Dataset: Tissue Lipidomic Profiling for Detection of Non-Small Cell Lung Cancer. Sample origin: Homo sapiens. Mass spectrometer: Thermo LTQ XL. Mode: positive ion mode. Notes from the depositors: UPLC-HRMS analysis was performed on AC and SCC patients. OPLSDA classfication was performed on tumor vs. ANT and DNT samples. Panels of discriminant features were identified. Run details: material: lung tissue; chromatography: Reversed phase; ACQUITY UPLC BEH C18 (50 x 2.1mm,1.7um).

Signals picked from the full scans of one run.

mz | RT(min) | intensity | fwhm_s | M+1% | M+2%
865.581 | 10.66 | 7.5e5 | 9 | - | -
635.542 | 10.66 | 7.1e5 | 13 | - | -
593.570 | 10.68 | 2.7e6 | 42 | - | -
781.622 | 10.68 | 9.4e5 | 52 | - | -
648.556 | 10.70 | 1.4e6 | 22 | 46 | -
812.750 | 10.70 | 1.3e6 | 27 | - | -
818.681 | 10.70 | 7.5e5 | 26 | - | -
622.612 | 10.70 | 7.5e5 | 12 | - | -
800.644 | 10.72 | 2.8e6 | 29 | - | -
839.689 | 10.72 | 1.9e6 | 44 | - | -
628.538 | 10.72 | 1.2e6 | 62 | - | -
626.587 | 10.74 | 3.5e6 | 43 | - | -
842.652 | 10.74 | 1.8e6 | 36 | - | -
788.025 | 10.74 | 1.0e6 | 15 | - | -
686.202 | 10.74 | 7.5e5 | 6 | - | -
793.626 | 10.74 | 7.0e5 | 21 | - | -
575.559 | 10.76 | 2.1e6 | 32 | - | -
644.562 | 10.76 | 1.1e6 | 40 | 53 | -
653.551 | 10.76 | 8.2e5 | 27 | - | -
810.636 | 10.77 | 2.1e6 | 29 | - | -
789.696 | 10.77 | 2.0e6 | 10 | - | -
788.715 | 10.77 | 1.5e6 | 21 | - | -
826.571 | 10.77 | 1.4e6 | 31 | - | -
892.605 | 10.77 | 8.3e5 | 19 | 80 | -
502.292 | 10.79 | 8.2e5 | 19 | - | -
833.649 | 10.81 | 4.0e6 | 35 | - | -
817.641 | 10.81 | 2.7e6 | 43 | - | -
800.555 | 10.81 | 1.3e6 | 22 | - | -
788.736 | 10.81 | 8.7e5 | 8 | - | -
811.748 | 10.83 | 2.2e6 | 22 | - | -
627.590 | 10.83 | 1.7e6 | 34 | - | -
613.556 | 10.83 | 1.0e6 | 17 | - | -
827.576 | 10.83 | 7.2e5 | 15 | - | -
904.589 | 10.85 | 9.7e5 | 8 | - | -
783.638 | 10.85 | 7.4e5 | 7 | - | -
151.061 | 10.85 | 6.4e5 | 10 | - | -
690.542 | 10.87 | 1.5e6 | 6 | - | -
813.546 | 10.87 | 1.1e6 | 62 | - | -
884.619 | 10.87 | 8.9e5 | 15 | - | -
727.544 | 10.87 | 7.3e5 | 52 | - | -
835.658 | 10.87 | 7.1e5 | 9 | - | -
310.310 | 10.87 | 5.9e5 | 17 | - | -
883.610 | 10.89 | 8.7e5 | 22 | - | -
769.592 | 10.91 | 3.3e6 | 88 | - | -
752.630 | 10.91 | 8.5e5 | 25 | - | -
280.263 | 10.91 | 8.4e5 | 33 | - | -
717.528 | 10.91 | 7.7e5 | 34 | - | -
862.668 | 10.91 | 7.3e5 | 16 | - | -
360.150 | 10.91 | 4.4e5 | 8 | - | -
834.653 | 10.93 | 2.2e6 | 37 | - | -
807.634 | 10.93 | 1.7e6 | 16 | - | -
269.211 | 10.93 | 8.6e5 | 55 | - | -
657.234 | 10.93 | 8.0e5 | 8 | - | -
670.576 | 10.93 | 7.9e5 | 21 | - | -
124.087 | 10.93 | 5.7e5 | 9 | - | -
743.541 | 10.95 | 1.3e6 | 46 | - | -
256.263 | 10.95 | 7.6e5 | 21 | - | -
336.326 | 10.97 | 6.8e5 | 26 | - | -
565.566 | 10.99 | 6.7e6 | 26 | 40 | 10
576.571 | 10.99 | 1.3e6 | 41 | - | -
775.634 | 10.99 | 1.2e6 | 47 | - | -
867.593 | 10.99 | 1.1e6 | 15 | - | -
788.008 | 10.99 | 6.5e5 | 16 | - | -
836.543 | 10.99 | 6.3e5 | 12 | - | -
644.597 | 11.01 | 6.7e6 | 50 | 52 | -
838.687 | 11.01 | 6.2e6 | 43 | - | -
809.653 | 11.01 | 1.1e6 | 36 | - | -
764.547 | 11.01 | 1.0e6 | 16 | - | -
794.564 | 11.01 | 8.6e5 | 8 | - | -
623.618 | 11.01 | 6.2e5 | 9 | - | -
847.690 | 11.03 | 6.0e6 | 34 | 57 | 23
801.617 | 11.03 | 9.9e5 | 39 | - | -
691.546 | 11.03 | 5.6e5 | 15 | - | -
629.547 | 11.05 | 6.1e5 | 16 | - | -
550.547 | 11.05 | 5.7e5 | 11 | - | -
340.293 | 11.05 | 4.8e5 | 7 | - | -
103.112 | 11.07 | 3.9e6 | 27 | - | -
580.538 | 11.07 | 1.2e6 | 56 | - | -
580.565 | 11.07 | 9.1e5 | 16 | - | -
279.232 | 11.07 | 5.6e5 | 7 | - | -
822.599 | 11.09 | 7.2e6 | 25 | 62 | 19
809.587 | 11.09 | 1.3e6 | 76 | - | -
628.601 | 11.09 | 1.1e6 | 73 | - | -
700.527 | 11.09 | 9.0e5 | 21 | - | -
749.531 | 11.09 | 8.8e5 | 21 | - | -
678.565 | 11.09 | 8.0e5 | 5 | - | -
184.069 | 11.09 | 7.0e5 | 8 | - | -
916.679 | 11.09 | 6.8e5 | 11 | - | -
539.523 | 11.11 | 1.4e6 | 46 | - | -
883.609 | 11.11 | 8.3e5 | 48 | - | -
738.623 | 11.12 | 2.5e6 | 39 | - | -
704.580 | 11.14 | 1.4e6 | 35 | - | -
226.180 | 11.14 | 5.8e5 | 18 | - | -
834.600 | 11.16 | 1.6e6 | 70 | - | -
746.008 | 11.16 | 8.6e5 | 18 | - | -
828.667 | 11.16 | 6.8e5 | 8 | - | -
337.274 | 11.16 | 6.5e5 | 8 | - | -
717.561 | 11.18 | 6.5e6 | 30 | - | -
756.634 | 11.18 | 6.2e6 | 21 | 49 | 17
341.305 | 11.18 | 2.3e6 | 21 | 34 | -
